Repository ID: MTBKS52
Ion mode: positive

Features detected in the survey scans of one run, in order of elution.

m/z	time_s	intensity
643.593	1016	2.3e1
629.575	1016	2.2e1
522.494	1016	2.0e1
537.509	1016	1.9e1
226.956	1016	1.1e1
592.589	1017	5.1e1
634.621	1017	4.1e1
636.623	1017	3.8e1
591.555	1017	2.9e1
553.555	1017	2.7e1
577.533	1017	2.6e1
193.159	1018	4.6e1
249.177	1018	4.0e1
689.655	1018	1.1e1
198.189	1019	3.5e1
486.254	1019	1.6e1
240.239	1019	4.8e1
431.332	1019	4.1e1
336.334	1019	3.9e1
254.250	1019	3.9e1
248.168	1019	2.4e1
394.349	1019	1.0e1
339.649	1020	5.1e1
173.136	1020	2.7e1
682.605	1020	1.3e1
569.605	1020	1.2e1
211.176	1020	5.0e1
175.153	1020	3.8e1
244.195	1020	1.8e1
354.340	1021	2.7e1
598.629	1021	1.4e1
193.162	1021	5.7e1
341.367	1021	3.0e1
601.544	1022	1.9e1
585.492	1022	1.6e1
604.578	1022	5.0e1
643.600	1022	2.4e1
509.488	1022	1.7e1
566.559	1023	5.1e1
578.568	1023	5.1e1
170.096	1023	9.6e0
630.589	1023	4.5e1
614.544	1023	4.3e1
661.637	1023	3.7e1
273.177	1023	3.0e1
570.587	1023	2.4e1
514.526	1023	1.7e1
539.537	1023	1.7e1
582.581	1024	5.3e1
619.592	1024	3.7e1
712.663	1024	2.8e1
611.625	1024	2.3e1
745.701	1024	1.6e1
536.516	1024	3.3e1
589.535	1024	3.2e1
705.685	1024	2.4e1
158.965	1024	1.5e1
777.739	1024	1.1e1
634.617	1025	5.7e1
638.644	1025	5.2e1
548.511	1025	4.3e1
561.520	1025	2.7e1
510.482	1025	2.5e1
628.571	1025	2.5e1
441.297	1025	2.3e1
531.477	1025	1.4e1
596.606	1025	5.6e1
680.692	1025	3.6e1
670.623	1025	2.5e1
569.570	1025	2.4e1
546.494	1025	2.4e1
583.597	1025	2.4e1
587.528	1025	2.3e1
149.028	1025	1.5e1
215.136	1025	1.3e1
583.473	1025	1.3e1
485.377	1025	1.0e1
634.624	1026	6.0e1
576.549	1026	5.0e1
413.275	1026	4.5e1
575.519	1026	3.2e1
716.685	1026	2.7e1
264.195	1026	1.7e1
466.425	1026	1.6e1
519.464	1026	1.1e1
481.455	1026	9.7e0
618.600	1026	5.3e1
578.560	1026	5.1e1
591.561	1026	4.0e1
672.625	1026	3.7e1
623.624	1026	3.5e1
700.659	1026	2.8e1
551.531	1026	2.7e1
443.342	1026	2.7e1
229.143	1026	1.2e1
547.488	1027	2.4e1
520.486	1027	2.0e1
766.551	1027	4.7e1
564.549	1027	4.7e1
554.556	1027	4.4e1
273.172	1027	3.9e1
536.509	1027	3.5e1
659.621	1027	3.1e1
573.508	1027	2.4e1
498.498	1027	2.4e1
646.616	1028	6.0e1
607.593	1028	5.6e1
562.527	1028	4.5e1
540.550	1028	4.0e1
600.552	1028	2.9e1
438.390	1028	2.2e1
753.504	1028	2.0e1
706.479	1028	1.7e1
644.591	1028	4.2e1
666.687	1028	4.0e1
534.495	1028	3.1e1
521.487	1028	2.8e1
686.204	1028	2.0e1
570.606	1028	1.8e1
170.096	1028	1.2e1
622.614	1029	6.2e1
678.664	1029	4.7e1
566.557	1029	4.7e1
577.548	1029	3.9e1
526.440	1029	2.9e1
511.507	1029	2.1e1
652.657	1029	5.2e1
649.626	1029	4.2e1
574.521	1029	4.0e1
657.614	1029	3.2e1
553.554	1029	3.1e1
399.307	1029	2.5e1
441.307	1029	2.3e1
331.209	1029	1.6e1
499.507	1029	1.0e1
605.571	1030	5.2e1
524.507	1030	4.2e1
647.627	1030	4.1e1
487.361	1030	3.4e1
760.716	1030	2.1e1
697.625	1030	1.6e1
664.648	1030	5.0e1
609.599	1030	4.3e1
534.504	1030	2.9e1
512.513	1030	2.9e1
587.535	1030	1.9e1
693.633	1030	1.6e1
610.627	1031	5.8e1
510.499	1031	2.7e1
129.993	1031	1.9e1
494.469	1031	1.8e1
541.547	1031	1.8e1
359.250	1031	1.7e1
486.254	1031	1.2e1
568.579	1031	5.0e1
672.640	1031	4.1e1
553.540	1031	3.1e1
549.521	1031	3.0e1
498.509	1031	2.8e1
149.934	1031	1.1e1
582.595	1032	5.7e1
688.652	1032	5.3e1
662.649	1032	5.3e1
182.192	1032	4.4e1
633.619	1032	4.3e1
628.562	1032	3.1e1
560.523	1032	3.0e1
614.567	1032	3.0e1
720.725	1032	2.7e1
421.337	1032	2.1e1
582.585	1032	5.6e1
668.630	1032	3.1e1
732.713	1032	2.4e1
466.436	1032	1.2e1
630.585	1033	4.3e1
716.689	1033	3.0e1
158.969	1033	2.1e1
558.491	1033	2.0e1
766.735	1033	1.9e1
506.476	1033	1.8e1
725.694	1033	1.5e1
229.140	1033	1.3e1
576.544	1034	5.6e1
618.579	1034	5.5e1
579.559	1034	4.7e1
638.645	1034	4.4e1
614.542	1034	4.4e1
645.594	1034	4.3e1
659.609	1034	4.2e1
521.479	1034	2.6e1
699.643	1034	2.4e1
508.467	1034	2.3e1
596.600	1034	5.4e1
690.674	1034	4.3e1
574.539	1034	3.5e1
645.610	1034	3.5e1
734.729	1034	3.1e1
670.623	1034	2.9e1
355.290	1034	2.6e1
129.994	1034	1.8e1
